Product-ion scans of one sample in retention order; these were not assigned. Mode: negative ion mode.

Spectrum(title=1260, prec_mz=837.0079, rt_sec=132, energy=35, msms=[(70.9458, 920), (72.9428, 541), (87.9723, 779), (89.9691, 428), (123.9488, 491), (125.9459, 478), (140.9754, 1000), (142.9725, 889), (193.9785, 505), (195.9757, 626), (354.9849, 428), (355.9837, 307), (356.9825, 432), (408.9861, 392), (409.9857, 331), (426.9869, 326), (444.6561, 326), (462.3217, 331), (462.9885, 812), (463.6540, 369), (481.3225, 339), (497.6597, 309)])

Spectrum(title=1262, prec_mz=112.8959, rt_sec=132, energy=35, msms=[(52.6432, 51), (54.9640, 46), (59.3784, 53), (68.9954, 1000), (80.5683, 55), (84.9385, 47), (94.8204, 46), (97.2460, 44)])

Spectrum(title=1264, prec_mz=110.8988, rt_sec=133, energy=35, msms=[(61.5291, 226), (75.0083, 412), (76.2396, 251), (94.6351, 271), (103.2879, 232), (110.8985, 1000)])

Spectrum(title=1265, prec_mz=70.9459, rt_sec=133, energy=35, msms=[(53.4998, 997), (57.1579, 918), (62.3162, 910), (67.4288, 1000)])

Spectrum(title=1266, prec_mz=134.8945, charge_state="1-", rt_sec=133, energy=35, msms=[(59.0135, 26), (99.9254, 377), (134.8942, 1000)])

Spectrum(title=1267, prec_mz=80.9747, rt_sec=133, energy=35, msms=[(52.9523, 984), (53.1455, 969), (57.3425, 935), (58.2248, 948), (58.4686, 857), (65.9242, 845), (70.0169, 1000)])

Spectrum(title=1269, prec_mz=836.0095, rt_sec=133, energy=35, msms=[(70.9457, 798), (72.9427, 484), (87.9723, 569), (89.9694, 469), (123.9490, 346), (125.9457, 426), (140.9755, 1000), (142.9724, 667), (193.9788, 498), (195.9756, 466), (301.9822, 271), (355.9846, 280), (407.9886, 286), (408.9875, 280), (434.4901, 314), (435.4883, 404), (444.6559, 422), (445.3211, 287), (460.9921, 341), (461.9919, 333), (462.9897, 457), (479.9898, 483)])

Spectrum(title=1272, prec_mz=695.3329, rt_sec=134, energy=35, msms=[(70.9457, 628), (72.9428, 405), (87.9723, 646), (89.9692, 539), (123.9489, 539), (125.9459, 431), (140.9754, 1000), (142.9725, 954), (144.9693, 345), (193.9786, 395), (195.9759, 632), (197.9725, 300), (248.9790, 261), (301.9824, 477), (302.9807, 232), (303.9791, 289), (354.9851, 208), (409.9868, 241), (462.9888, 307), (463.9872, 316), (464.9862, 210), (489.4921, 187)])

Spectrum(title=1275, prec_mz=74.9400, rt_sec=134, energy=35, msms=[(50.8294, 753), (53.0924, 816), (57.2436, 806), (62.7365, 960), (63.0202, 1000)])

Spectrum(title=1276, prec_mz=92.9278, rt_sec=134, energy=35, msms=[(64.0918, 762), (73.8939, 663), (83.9411, 724), (92.9275, 1000)])

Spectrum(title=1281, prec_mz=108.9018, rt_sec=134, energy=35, msms=[(54.6541, 163), (60.4688, 184), (89.6408, 154), (103.2217, 169), (108.9015, 1000)])

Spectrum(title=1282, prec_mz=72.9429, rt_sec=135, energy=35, msms=[(50.4713, 832), (59.8918, 830), (60.5512, 1000), (64.0252, 729)])

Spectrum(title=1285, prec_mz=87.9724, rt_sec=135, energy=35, msms=[(58.4731, 985), (59.8800, 903), (66.1631, 973), (73.4908, 1000)])

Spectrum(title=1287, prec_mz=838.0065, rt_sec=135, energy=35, msms=[(70.9458, 998), (72.9427, 639), (87.9723, 830), (89.9693, 479), (123.9489, 467), (125.9460, 564), (140.9755, 817), (142.9724, 1000), (144.9695, 344), (193.9784, 369), (195.9757, 627), (301.9824, 338), (355.9846, 439), (408.9874, 344), (409.9861, 412), (436.4872, 398), (445.3221, 430), (462.9887, 673), (463.6562, 427), (464.9840, 465), (481.3221, 398), (498.9896, 369)])

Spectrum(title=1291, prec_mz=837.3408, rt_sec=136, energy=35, msms=[(70.9457, 1000), (72.9428, 584), (87.9722, 699), (89.9694, 420), (123.9489, 476), (125.9459, 399), (140.9754, 952), (142.9724, 758), (193.9791, 404), (195.9756, 494), (354.9854, 239), (355.9844, 327), (356.9824, 301), (407.9882, 263), (409.9855, 395), (436.4874, 286), (461.9909, 267), (462.9888, 561), (463.6548, 281), (463.9878, 248), (481.3229, 354), (481.9879, 310)])

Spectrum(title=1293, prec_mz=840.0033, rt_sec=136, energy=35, msms=[(70.9455, 783), (72.9426, 756), (87.9723, 999), (89.9692, 801), (125.9460, 544), (140.9753, 674), (142.9724, 1000), (195.9756, 525), (197.9729, 291), (250.9760, 287), (355.9843, 284), (358.9798, 325), (411.9821, 549), (437.4851, 394), (445.9846, 288), (447.3172, 388), (463.6542, 422), (464.3203, 321), (464.9866, 502), (482.6546, 321), (483.9842, 344), (499.6572, 397)])

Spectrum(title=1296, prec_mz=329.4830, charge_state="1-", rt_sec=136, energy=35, msms=[(54.9671, 65), (57.9648, 70), (70.9457, 1000), (72.9428, 567), (74.9398, 110), (87.9723, 664), (89.9691, 324), (92.9597, 69), (96.8689, 78), (106.9225, 69), (123.9488, 228), (125.9459, 390), (140.9752, 285), (142.9723, 311), (149.9796, 82), (149.9979, 148), (159.0894, 81), (220.1468, 87), (221.1543, 188), (225.0493, 76), (236.1054, 155), (243.1185, 100)])

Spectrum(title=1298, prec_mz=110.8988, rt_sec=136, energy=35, msms=[(60.0323, 227), (75.0083, 520), (79.0540, 242), (110.8984, 1000)])

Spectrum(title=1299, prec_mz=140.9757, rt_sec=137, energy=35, msms=[(50.1470, 189), (52.3320, 145), (58.4318, 193), (59.0135, 977), (59.6039, 162), (64.3470, 164), (70.9456, 1000), (117.0361, 164), (120.1658, 165)])

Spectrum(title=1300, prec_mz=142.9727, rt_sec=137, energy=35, msms=[(70.9456, 449), (72.9428, 1000), (102.8783, 151)])

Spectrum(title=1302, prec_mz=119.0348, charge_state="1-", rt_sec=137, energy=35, msms=[(59.0135, 1000)])

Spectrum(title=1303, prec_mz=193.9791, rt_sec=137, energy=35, msms=[(55.0579, 42), (55.9528, 38), (70.9457, 1000), (87.9722, 296), (110.1481, 43)])

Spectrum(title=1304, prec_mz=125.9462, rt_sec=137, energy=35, msms=[(68.9953, 1000), (89.0232, 648), (97.9296, 716), (102.8793, 730)])

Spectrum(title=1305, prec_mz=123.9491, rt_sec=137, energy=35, msms=[(62.2672, 899), (63.6468, 968), (71.1981, 925), (71.2167, 919), (83.3605, 1000), (90.0355, 914), (107.2995, 972), (121.1133, 914)])

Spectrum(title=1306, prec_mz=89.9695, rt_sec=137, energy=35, msms=[(54.1593, 914), (61.4188, 820), (67.8394, 1000), (75.8852, 780), (76.2199, 805), (77.3049, 767)])

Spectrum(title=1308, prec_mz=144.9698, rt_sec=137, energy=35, msms=[(72.9427, 1000), (74.9398, 560), (81.0341, 814), (83.0500, 766), (86.0869, 537), (101.0391, 514), (101.0603, 763), (105.1352, 561), (141.9169, 556)])

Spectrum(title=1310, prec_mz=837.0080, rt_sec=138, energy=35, msms=[(70.9457, 962), (72.9428, 520), (87.9722, 708), (89.9692, 433), (123.9488, 507), (125.9459, 432), (140.9753, 1000), (142.9723, 795), (193.9789, 457), (195.9758, 660), (354.9848, 291), (408.9873, 357), (409.9856, 459), (426.9877, 285), (436.4869, 357), (445.3213, 438), (462.3210, 384), (462.9890, 648), (463.6547, 306), (480.6576, 461), (481.3211, 474), (481.9868, 281)])

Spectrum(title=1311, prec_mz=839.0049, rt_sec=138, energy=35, msms=[(70.9457, 1000), (72.9427, 783), (87.9722, 581), (89.9691, 467), (123.9487, 359), (125.9456, 461), (140.9755, 673), (142.9725, 950), (144.9694, 363), (193.9785, 318), (195.9757, 643), (197.9729, 296), (355.9834, 415), (356.9822, 446), (357.9814, 359), (409.9863, 374), (437.4871, 316), (445.9877, 305), (446.6523, 318), (462.9891, 530), (464.3196, 387), (464.9874, 332)])

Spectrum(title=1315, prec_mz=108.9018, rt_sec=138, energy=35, msms=[(53.7144, 197), (54.4413, 195), (62.2431, 158), (63.7559, 178), (68.7310, 179), (87.2104, 235), (98.0044, 189), (108.9016, 1000)])

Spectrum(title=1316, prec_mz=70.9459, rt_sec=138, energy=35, msms=[(70.9455, 1000)])

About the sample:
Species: Vibrio cholerae
Mass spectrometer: Thermo Fusion Orbitrap
Method: hilic neg
Material: bacterial cells
Strain: N16961 background
Title: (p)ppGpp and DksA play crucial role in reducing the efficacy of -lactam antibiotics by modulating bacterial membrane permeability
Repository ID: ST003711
